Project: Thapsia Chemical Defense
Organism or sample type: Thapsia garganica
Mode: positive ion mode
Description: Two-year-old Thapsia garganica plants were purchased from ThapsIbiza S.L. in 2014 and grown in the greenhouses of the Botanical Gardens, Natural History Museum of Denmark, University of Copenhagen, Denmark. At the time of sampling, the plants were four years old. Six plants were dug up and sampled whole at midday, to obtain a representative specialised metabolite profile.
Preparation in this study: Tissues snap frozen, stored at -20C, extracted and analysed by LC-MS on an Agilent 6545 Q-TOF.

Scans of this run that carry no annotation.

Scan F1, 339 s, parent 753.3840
m/z = 101.071; 184.075; 385.163; 639.357; 709.394; 710.388; 711.206; 735.593; 753.385
intensity = 33; 70; 350; 50; 999; 73; 26; 22; 438

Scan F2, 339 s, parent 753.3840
m/z = 99.080; 157.124; 184.071; 325.232; 341.170; 385.163; 385.264; 386.167; 386.803; 417.293; 429.151; 623.355; 637.472; 655.452; 709.395; 709.594; 753.382
intensity = 34; 21; 85; 70; 25; 999; 38; 50; 25; 24; 34; 49; 33; 21; 143; 22; 46

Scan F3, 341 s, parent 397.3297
m/z = 60.045; 60.079; 85.119; 397.329
intensity = 964; 82; 89; 999

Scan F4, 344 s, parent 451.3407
m/z = 170.111; 200.860; 205.079; 363.160; 429.730
intensity = 555; 682; 999; 346; 179

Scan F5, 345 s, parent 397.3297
m/z = 119.082; 119.142; 215.989; 216.074; 310.355
intensity = 999; 39; 682; 246; 467

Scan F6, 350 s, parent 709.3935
m/z = 341.173; 597.485; 598.483; 665.404; 665.531; 666.404; 709.393
intensity = 54; 64; 21; 999; 20; 96; 471

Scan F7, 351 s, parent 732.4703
m/z = 46.064; 177.109; 184.072; 205.120; 239.142; 271.169; 273.183; 325.237; 345.107; 345.172; 451.269; 575.498; 603.534; 669.431; 687.404; 688.475; 715.518; 732.468
intensity = 560; 54; 32; 38; 56; 52; 145; 656; 31; 39; 63; 53; 41; 35; 35; 112; 35; 999

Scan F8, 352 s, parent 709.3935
m/z = 611.460; 665.402; 666.404; 709.393
intensity = 6; 182; 13; 999

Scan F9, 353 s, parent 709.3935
m/z = 57.069; 69.069; 85.100; 109.102; 123.117; 125.095; 134.981; 241.217; 269.210; 297.183; 325.238; 341.173; 342.175; 347.217; 385.161; 665.402; 665.503; 666.403
intensity = 28; 34; 36; 26; 32; 34; 162; 47; 41; 408; 259; 999; 51; 41; 34; 988; 32; 98

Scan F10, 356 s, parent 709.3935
m/z = 71.085; 134.981; 453.157; 486.233; 597.482; 617.443; 665.401; 665.518; 665.721; 666.409; 666.501; 668.066; 668.137; 675.331; 676.345; 691.430; 709.390
intensity = 22; 19; 28; 10; 32; 10; 444; 22; 15; 13; 13; 11; 12; 15; 16; 19; 999

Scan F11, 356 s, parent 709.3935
m/z = 134.980; 325.238; 341.174; 597.484; 665.401; 665.526; 666.402; 666.499; 709.391
intensity = 46; 33; 67; 66; 999; 22; 64; 23; 294

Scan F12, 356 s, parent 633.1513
m/z = 97.007; 147.042; 216.273; 230.018; 264.241; 269.999; 270.989; 271.180; 303.154; 347.215; 353.136; 355.158; 587.046; 597.327; 629.280; 629.796; 629.889; 633.149
intensity = 130; 139; 24; 22; 47; 75; 70; 20; 57; 93; 24; 52; 45; 21; 34; 21; 68; 999

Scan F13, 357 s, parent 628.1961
m/z = 73.047; 149.045; 207.032; 221.083; 223.064; 266.999; 281.051; 297.082; 341.019; 355.070; 356.073; 371.102; 371.200; 372.104; 415.250; 429.089; 445.121; 446.121
intensity = 24; 22; 44; 35; 339; 177; 146; 180; 144; 999; 36; 891; 22; 42; 20; 175; 93; 35

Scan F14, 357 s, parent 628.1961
m/z = 73.046; 73.089; 89.059; 147.065; 149.044; 207.032; 223.063; 250.967; 265.022; 266.999; 281.051; 282.054; 324.986; 341.018; 355.069; 356.068; 399.001
intensity = 999; 26; 22; 186; 45; 453; 236; 33; 23; 771; 412; 30; 31; 310; 203; 27; 24

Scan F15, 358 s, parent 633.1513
m/z = 73.047; 74.045; 75.043; 110.104; 181.049; 200.002; 205.976; 231.078; 268.202; 268.269; 282.048; 328.961; 356.071; 569.431; 629.544; 629.622; 629.917; 633.150
intensity = 84; 47; 70; 28; 27; 22; 29; 12; 24; 11; 30; 88; 70; 16; 9; 7; 6; 999

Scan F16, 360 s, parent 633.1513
m/z = 89.059; 142.948; 147.114; 147.163; 197.073; 206.125; 206.197; 283.046; 291.194; 407.708; 575.956; 601.811; 633.149
intensity = 121; 178; 643; 35; 59; 255; 19; 65; 99; 17; 152; 75; 999

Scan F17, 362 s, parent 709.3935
m/z = 81.071; 134.981; 195.133; 205.047; 248.029; 249.038; 325.239; 347.217; 361.088; 385.163; 444.178; 572.259; 572.662; 573.272; 575.508; 597.487; 665.407; 709.394
intensity = 8; 16; 8; 7; 18; 8; 7; 11; 11; 140; 10; 139; 7; 7; 7; 75; 28; 999

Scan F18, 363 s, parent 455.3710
m/z = 105.109; 455.369
intensity = 119; 999

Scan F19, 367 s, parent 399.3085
m/z = 135.118; 135.141; 135.161; 168.136; 168.197; 217.103; 391.452; 393.149
intensity = 999; 137; 35; 695; 27; 708; 189; 182

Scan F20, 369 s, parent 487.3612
m/z = 305.158; 305.200; 346.122; 487.361
intensity = 112; 13; 9; 999

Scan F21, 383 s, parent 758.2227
m/z = 102.089; 147.067; 184.072; 267.003; 281.051; 355.072; 355.129; 416.032; 429.091; 458.038; 503.106; 505.026; 637.094; 741.192; 753.933; 754.295; 755.110; 758.224
intensity = 30; 36; 61; 42; 150; 76; 6; 12; 21; 7; 140; 14; 11; 34; 8; 18; 7; 999

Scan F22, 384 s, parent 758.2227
m/z = 73.046; 147.066; 162.021; 184.074; 221.082; 281.051; 282.048; 326.966; 341.018; 355.072; 415.038; 429.088; 470.354; 493.807; 503.106; 504.106; 641.372; 758.224
intensity = 113; 214; 64; 742; 175; 887; 150; 55; 328; 246; 150; 690; 65; 129; 999; 256; 65; 864

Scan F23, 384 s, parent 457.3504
m/z = 136.081; 136.143; 225.165; 261.126; 353.227; 457.354
intensity = 114; 6; 115; 6; 32; 999

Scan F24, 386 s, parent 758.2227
m/z = 73.046; 147.067; 221.081; 281.051; 281.323; 355.068; 429.090; 429.163; 429.914; 503.109; 504.104; 504.886; 528.357; 642.384; 725.170; 742.188; 754.218; 758.222
intensity = 43; 28; 27; 123; 8; 93; 126; 8; 9; 95; 18; 16; 40; 14; 22; 18; 8; 999

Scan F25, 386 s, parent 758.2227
m/z = 147.064; 184.074; 208.035; 281.051; 282.048; 295.105; 341.017; 355.069; 415.038; 416.037; 429.089; 445.117; 503.106; 602.349; 690.436; 725.160; 741.725; 758.221
intensity = 111; 109; 112; 999; 109; 209; 175; 187; 183; 65; 499; 92; 847; 62; 57; 54; 77; 604

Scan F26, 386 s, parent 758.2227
m/z = 73.047; 147.065; 150.168; 184.073; 207.033; 221.084; 265.017; 266.998; 281.052; 326.966; 341.018; 342.014; 355.072; 355.363; 415.038; 429.091; 488.258; 698.792
intensity = 589; 602; 104; 491; 217; 196; 95; 46; 999; 139; 739; 52; 139; 65; 216; 48; 80; 55

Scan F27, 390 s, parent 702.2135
m/z = 73.047; 207.029; 223.064; 281.052; 281.152; 297.083; 315.091; 341.018; 355.068; 371.100; 372.097; 429.086; 445.120; 445.195; 446.122; 503.304; 667.178; 702.215
intensity = 94; 57; 61; 114; 43; 442; 114; 105; 192; 903; 61; 312; 999; 54; 43; 119; 212; 530

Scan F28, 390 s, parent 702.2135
m/z = 45.033; 73.046; 106.951; 149.044; 223.064; 266.997; 281.051; 297.082; 341.019; 355.070; 371.100; 371.412; 378.986; 400.980; 429.089; 430.087; 445.120; 503.101
intensity = 145; 114; 77; 134; 384; 189; 206; 322; 333; 733; 951; 52; 59; 85; 999; 60; 586; 97

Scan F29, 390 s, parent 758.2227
m/z = 45.014; 147.065; 184.072; 207.029; 221.082; 281.051; 341.018; 342.018; 355.071; 369.123; 415.037; 429.089; 430.088; 503.108; 563.072; 630.393; 668.470; 758.222
intensity = 105; 191; 193; 39; 281; 593; 300; 45; 511; 48; 65; 171; 63; 828; 73; 53; 54; 999

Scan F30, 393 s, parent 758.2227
m/z = 147.065; 184.075; 207.031; 221.084; 281.051; 281.125; 282.052; 295.107; 341.019; 355.069; 415.030; 429.091; 503.108; 619.444; 642.377; 752.633; 754.297; 758.223
intensity = 137; 87; 64; 255; 999; 39; 43; 127; 468; 243; 93; 260; 491; 39; 78; 58; 49; 643

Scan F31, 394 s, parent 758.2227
m/z = 74.050; 147.064; 184.074; 221.083; 281.051; 282.053; 295.102; 315.320; 341.018; 342.179; 355.070; 371.100; 415.035; 429.087; 429.872; 503.107; 504.107; 758.220
intensity = 35; 91; 346; 348; 881; 69; 113; 69; 222; 62; 303; 40; 129; 632; 46; 619; 34; 999

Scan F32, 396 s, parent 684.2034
m/z = 57.031; 60.043; 73.047; 74.047; 147.065; 207.030; 209.012; 221.084; 265.017; 266.999; 281.053; 324.984; 337.161; 341.019; 342.017; 355.068; 400.987; 445.152
intensity = 79; 94; 452; 147; 279; 224; 138; 287; 143; 194; 294; 176; 87; 999; 79; 209; 173; 86

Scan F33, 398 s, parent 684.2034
m/z = 45.015; 57.033; 73.046; 147.066; 199.149; 207.033; 221.084; 266.998; 268.320; 281.053; 324.988; 339.040; 341.018; 342.019; 355.073; 399.002; 400.985; 429.085
intensity = 122; 97; 943; 239; 47; 252; 438; 301; 53; 193; 120; 40; 999; 132; 147; 97; 144; 50

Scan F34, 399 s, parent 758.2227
m/z = 73.048; 147.064; 195.117; 207.031; 207.237; 221.084; 222.086; 266.998; 281.051; 295.106; 324.988; 326.966; 341.017; 343.248; 355.071; 358.089; 415.039; 626.450
intensity = 273; 684; 177; 80; 87; 428; 121; 179; 999; 173; 137; 684; 985; 83; 108; 97; 252; 73

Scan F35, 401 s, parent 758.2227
m/z = 102.089; 103.092; 221.083; 281.050; 326.966; 341.015; 355.071; 415.039; 429.088; 503.110; 503.134; 503.373; 504.111; 602.357; 657.379; 677.366; 741.188; 758.222
intensity = 102; 50; 93; 890; 48; 184; 132; 112; 242; 317; 191; 82; 136; 66; 73; 75; 58; 999

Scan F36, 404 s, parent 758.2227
m/z = 73.045; 147.067; 152.149; 189.162; 209.012; 221.085; 281.052; 281.097; 295.108; 339.037; 341.015; 355.070; 415.041; 429.089; 430.090; 503.108; 503.776; 758.224
intensity = 73; 147; 75; 182; 52; 217; 699; 36; 90; 163; 92; 164; 68; 452; 91; 382; 43; 999

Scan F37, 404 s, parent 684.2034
m/z = 45.015; 60.044; 73.046; 147.066; 207.032; 221.083; 266.998; 281.051; 341.018; 341.355; 342.026; 355.070; 355.246; 400.981; 415.035; 429.093
intensity = 69; 65; 718; 229; 331; 414; 250; 275; 999; 21; 20; 267; 23; 114; 26; 22

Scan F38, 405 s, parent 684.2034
m/z = 73.047; 102.092; 147.064; 207.030; 221.084; 281.052; 295.103; 341.018; 341.077; 355.072; 400.986; 415.038; 429.090; 430.093; 445.122; 475.007; 563.069; 684.208
intensity = 106; 59; 105; 36; 151; 172; 66; 388; 36; 377; 41; 49; 999; 30; 40; 34; 41; 288

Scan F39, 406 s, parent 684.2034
m/z = 45.015; 73.047; 147.065; 149.045; 207.032; 221.087; 266.999; 268.105; 281.051; 282.050; 324.988; 341.018; 342.010; 355.070; 400.986; 427.698; 429.086; 673.406
intensity = 96; 999; 385; 53; 94; 328; 414; 39; 518; 43; 198; 973; 44; 120; 124; 31; 137; 85

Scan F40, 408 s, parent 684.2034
m/z = 45.016; 73.047; 75.026; 147.065; 207.033; 208.030; 221.084; 222.081; 266.999; 281.052; 324.985; 341.019; 342.020; 355.072; 399.306; 400.982; 401.990; 429.085
intensity = 56; 939; 49; 278; 390; 90; 584; 58; 109; 120; 75; 999; 84; 241; 81; 120; 68; 70

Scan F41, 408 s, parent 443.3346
m/z = 120.162; 252.804; 443.337
intensity = 50; 196; 999

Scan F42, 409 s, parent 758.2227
m/z = 167.020; 184.074; 205.049; 207.031; 221.083; 246.823; 267.001; 281.051; 281.111; 281.242; 282.049; 339.035; 340.908; 341.017; 355.066; 429.083; 666.863; 699.519
intensity = 67; 99; 319; 79; 534; 79; 559; 999; 50; 86; 385; 58; 28; 761; 733; 240; 39; 58

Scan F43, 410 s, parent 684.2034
m/z = 45.032; 72.943; 74.104; 147.063; 221.084; 281.053; 341.018; 342.016; 355.071; 356.063; 429.062; 429.091; 429.715; 429.768; 430.089; 615.580; 648.583; 684.207
intensity = 82; 41; 36; 89; 496; 107; 244; 34; 728; 33; 67; 999; 40; 51; 64; 85; 37; 685

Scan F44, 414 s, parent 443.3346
m/z = 101.380; 248.274
intensity = 90; 999

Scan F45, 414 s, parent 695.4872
m/z = 60.044; 187.035; 430.912; 531.442; 531.853; 532.316; 695.485
intensity = 999; 303; 84; 531; 35; 61; 214

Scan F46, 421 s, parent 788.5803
m/z = 60.044; 60.084; 102.091; 102.120; 102.140; 359.185; 788.577
intensity = 536; 26; 999; 49; 26; 113; 180

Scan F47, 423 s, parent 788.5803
m/z = 59.048; 60.043; 101.078; 102.091; 102.130; 203.126; 441.768; 550.092
intensity = 137; 533; 38; 999; 36; 73; 26; 26

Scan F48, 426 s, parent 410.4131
m/z = 186.221; 187.225; 187.868; 188.223; 194.020
intensity = 999; 469; 23; 138; 49

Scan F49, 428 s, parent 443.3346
m/z = 73.027; 443.334
intensity = 543; 999

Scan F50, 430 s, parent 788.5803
m/z = 60.043; 101.071; 102.073; 102.091; 102.127; 342.333; 368.199; 784.350; 788.583
intensity = 198; 39; 176; 999; 127; 55; 39; 21; 187

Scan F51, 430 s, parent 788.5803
m/z = 59.956; 60.044; 101.069; 102.053; 102.091; 102.125
intensity = 27; 800; 214; 137; 999; 348

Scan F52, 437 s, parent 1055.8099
m/z = 69.043; 488.342; 736.549; 771.501; 860.243; 921.605; 951.801; 952.321; 952.812; 993.808; 994.814; 1011.815; 1012.823; 1013.833; 1014.398; 1015.175; 1037.630; 1055.805
intensity = 103; 59; 44; 40; 26; 21; 97; 21; 58; 415; 87; 513; 130; 21; 33; 52; 57; 999

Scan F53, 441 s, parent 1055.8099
m/z = 102.091; 205.098; 460.692; 874.320; 933.800; 951.802; 987.019; 993.738; 993.812; 994.389; 1011.822; 1012.153; 1012.373; 1012.831; 1013.682; 1020.475; 1048.971; 1055.805
intensity = 55; 69; 86; 24; 53; 47; 24; 48; 482; 44; 722; 52; 42; 145; 37; 54; 55; 999

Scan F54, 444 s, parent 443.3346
m/z = 227.874; 262.130; 308.729; 443.329
intensity = 596; 746; 999; 659

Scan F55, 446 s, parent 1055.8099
m/z = 358.415; 706.217; 883.774; 1011.833; 1048.947; 1050.873; 1053.518; 1055.811
intensity = 18; 49; 9; 31; 41; 61; 19; 999

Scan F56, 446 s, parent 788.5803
m/z = 60.044; 60.081; 87.113; 102.091; 102.120; 140.905; 246.234; 261.262; 392.157; 397.374; 407.312; 430.998; 451.437
intensity = 999; 30; 20; 899; 25; 34; 126; 41; 32; 79; 33; 121; 28

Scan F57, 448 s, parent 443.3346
m/z = 88.093; 228.219
intensity = 284; 999

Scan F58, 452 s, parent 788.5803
m/z = 43.016; 60.044; 61.047; 101.068; 102.091; 262.048; 340.278; 788.582
intensity = 43; 284; 58; 92; 999; 21; 23; 141

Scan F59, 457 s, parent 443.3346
m/z = 276.757; 443.339
intensity = 139; 999

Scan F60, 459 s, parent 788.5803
m/z = 60.044; 101.071; 102.091; 102.129; 125.103; 771.428; 788.581
intensity = 369; 31; 999; 36; 56; 25; 194

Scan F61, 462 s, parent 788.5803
m/z = 42.032; 60.045; 101.071; 102.091; 102.142; 103.094; 153.088; 788.585
intensity = 40; 421; 40; 999; 24; 32; 24; 182

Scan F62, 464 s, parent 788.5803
m/z = 58.037; 60.044; 60.083; 101.069; 102.091; 102.129; 575.502; 753.271; 788.578
intensity = 21; 506; 30; 25; 999; 41; 70; 57; 284

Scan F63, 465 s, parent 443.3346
m/z = 134.093; 205.068; 399.268; 399.313; 399.370; 443.340
intensity = 305; 149; 939; 186; 41; 999

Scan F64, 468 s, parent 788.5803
m/z = 60.044; 60.084; 102.091; 102.131; 186.219; 788.580
intensity = 411; 20; 999; 27; 60; 190

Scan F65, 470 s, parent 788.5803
m/z = 60.044; 60.084; 102.091; 515.186; 663.172; 753.262; 788.580
intensity = 645; 29; 999; 35; 22; 28; 125

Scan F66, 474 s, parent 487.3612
m/z = 188.229; 487.358
intensity = 327; 999

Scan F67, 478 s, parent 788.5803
m/z = 59.060; 60.044; 60.058; 102.091; 102.140; 117.131; 121.961; 365.992; 788.584
intensity = 43; 330; 48; 999; 34; 23; 25; 22; 235

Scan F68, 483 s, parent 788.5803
m/z = 60.044; 60.083; 102.091; 102.142; 337.733; 788.574
intensity = 738; 32; 999; 38; 34; 225

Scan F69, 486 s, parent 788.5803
m/z = 60.044; 60.084; 101.072; 102.091; 102.141; 186.219; 626.489; 788.576
intensity = 678; 29; 32; 999; 27; 26; 20; 197

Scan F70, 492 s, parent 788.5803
m/z = 60.044; 101.069; 102.091; 548.437; 575.504; 788.581
intensity = 362; 88; 999; 31; 21; 190

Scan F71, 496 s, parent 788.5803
m/z = 59.940; 60.044; 89.078; 101.069; 102.091; 398.387; 788.578
intensity = 28; 463; 25; 28; 999; 38; 253

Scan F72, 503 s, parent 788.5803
m/z = 60.044; 87.042; 101.073; 102.091; 102.129; 788.587
intensity = 427; 25; 49; 999; 36; 112

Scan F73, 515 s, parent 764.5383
m/z = 60.044; 101.070; 102.091; 764.538
intensity = 362; 25; 999; 463

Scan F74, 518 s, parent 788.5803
m/z = 60.044; 102.092; 102.136; 575.511; 685.677; 747.404; 788.579
intensity = 561; 999; 35; 28; 44; 36; 375
